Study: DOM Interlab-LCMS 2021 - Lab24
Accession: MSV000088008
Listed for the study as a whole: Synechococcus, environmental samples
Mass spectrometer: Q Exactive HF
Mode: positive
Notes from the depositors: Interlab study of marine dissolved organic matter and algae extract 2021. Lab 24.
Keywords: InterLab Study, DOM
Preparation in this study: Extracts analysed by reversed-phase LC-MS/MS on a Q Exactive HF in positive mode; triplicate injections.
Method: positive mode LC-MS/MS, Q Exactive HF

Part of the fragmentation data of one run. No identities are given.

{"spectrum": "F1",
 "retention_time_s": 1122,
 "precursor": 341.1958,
 "masses": [341.1921, 95.0492, 273.1851, 295.1902, 81.0700, 95.0856, 163.1117, 291.1955, 145.1014, 309.1702, 263.1650, 121.1014, 109.0648, 305.2115, 133.1012, 107.0856, 291.1586, 93.0702],
 "heights": [100, 86, 65, 62, 40, 37, 35, 35, 35, 33, 32, 31, 30, 29, 29, 28, 27, 26]}

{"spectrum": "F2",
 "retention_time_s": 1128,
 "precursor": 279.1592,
 "masses": [149.0235, 279.1575, 247.1332, 57.0702, 219.1382, 201.1276, 159.1166, 173.1324, 229.1223, 145.1014, 133.1015, 261.1494, 205.0867, 205.1224, 247.0975, 121.1012, 191.1069, 219.1023],
 "heights": [100, 72, 16, 11, 10, 7, 7, 7, 6, 6, 6, 6, 5, 5, 5, 5, 5, 4]}

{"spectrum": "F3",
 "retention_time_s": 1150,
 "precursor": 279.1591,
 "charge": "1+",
 "masses": [149.0235, 279.1573, 261.1487, 219.1382, 251.1644, 247.1327, 201.1274, 261.1848, 159.1169, 57.0702, 233.1538, 173.1327, 95.0855, 145.1010, 187.1118, 121.1012, 205.1227, 247.1699],
 "heights": [100, 70, 26, 16, 11, 10, 9, 9, 8, 7, 7, 6, 6, 6, 5, 5, 5, 5]}

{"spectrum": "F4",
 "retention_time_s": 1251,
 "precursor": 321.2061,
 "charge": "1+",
 "masses": [321.2041, 289.1802, 271.1695, 163.1118, 139.0754, 167.0703, 243.1750, 149.0965, 261.1491, 225.1638, 261.1850, 131.0856, 303.1959, 133.1014, 191.1068, 159.1169, 109.1013, 303.2316],
 "heights": [100, 30, 15, 13, 11, 8, 7, 5, 5, 4, 4, 4, 4, 4, 4, 3, 3, 3]}

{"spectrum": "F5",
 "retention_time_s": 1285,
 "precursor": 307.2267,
 "masses": [275.2000, 307.2243, 137.0961, 95.0856, 289.2162, 133.1013, 107.0856, 121.1012, 257.1900, 159.1172, 147.1170, 81.0700, 145.1013, 161.1325, 119.0855, 109.1013, 93.0700, 173.1323],
 "heights": [100, 91, 36, 30, 30, 28, 25, 25, 24, 23, 22, 22, 20, 20, 20, 20, 19, 19]}

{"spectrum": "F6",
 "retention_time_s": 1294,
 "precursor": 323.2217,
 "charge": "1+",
 "masses": [291.1957, 323.2199, 273.1855, 245.1900, 305.2115, 193.1225, 137.0964, 121.1014, 85.0650, 109.1015, 119.0856, 263.2005, 218.0834, 163.1121, 147.1170, 95.0856, 207.1380, 135.0806],
 "heights": [100, 85, 58, 22, 21, 20, 19, 18, 18, 16, 15, 15, 15, 14, 14, 14, 13, 13]}

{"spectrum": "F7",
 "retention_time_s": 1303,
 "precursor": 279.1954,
 "masses": [149.0235, 279.1938, 247.1695, 57.0702, 127.1117, 135.1169, 95.0855, 81.0699, 109.1013, 121.1012, 219.1746, 107.0855, 201.1639, 229.1589, 261.2214, 149.0961, 243.2111, 261.1852],
 "heights": [100, 77, 17, 17, 9, 9, 9, 9, 8, 8, 8, 7, 6, 6, 6, 5, 5, 5]}

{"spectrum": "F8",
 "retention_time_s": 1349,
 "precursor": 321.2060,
 "masses": [321.2043, 289.1803, 233.1538, 304.1753, 163.0757, 271.1697, 243.1749, 289.2163, 205.1222, 261.1852, 109.1014, 191.1071, 159.1174, 119.0857, 163.1121, 133.1015, 95.0856, 193.1229],
 "heights": [100, 73, 32, 12, 12, 11, 11, 11, 11, 10, 10, 10, 8, 8, 7, 7, 7, 7]}

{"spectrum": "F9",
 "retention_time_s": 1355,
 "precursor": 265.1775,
 "masses": [265.1778, 95.0855, 109.1014, 81.0699, 247.1692, 135.1166, 187.1483, 173.1319, 107.0855, 233.1902, 121.1012, 123.1166, 149.1322, 119.8392, 215.1790, 233.1539, 215.9075, 67.0543],
 "heights": [100, 12, 12, 8, 8, 7, 7, 7, 6, 6, 6, 6, 6, 5, 5, 5, 4, 4]}

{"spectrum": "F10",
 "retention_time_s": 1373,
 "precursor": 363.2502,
 "masses": [363.2509, 304.1644, 216.0360, 304.1818, 121.1009, 69.9520, 151.1488, 191.9384, 71.0856],
 "heights": [100, 6, 3, 3, 3, 3, 3, 3, 3]}

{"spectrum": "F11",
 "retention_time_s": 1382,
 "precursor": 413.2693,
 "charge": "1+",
 "masses": [413.2688, 349.2712, 319.2608, 259.1520, 349.2375, 349.2467, 304.1677, 132.0017, 80.8979],
 "heights": [100, 41, 14, 4, 4, 4, 3, 3, 3]}

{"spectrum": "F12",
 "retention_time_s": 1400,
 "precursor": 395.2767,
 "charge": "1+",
 "masses": [395.2766, 216.9011, 225.1101, 304.1689, 216.8912, 262.3049, 109.1013, 377.7333, 218.9441, 103.9345, 140.0312],
 "heights": [100, 18, 11, 7, 5, 5, 5, 5, 4, 4, 4]}
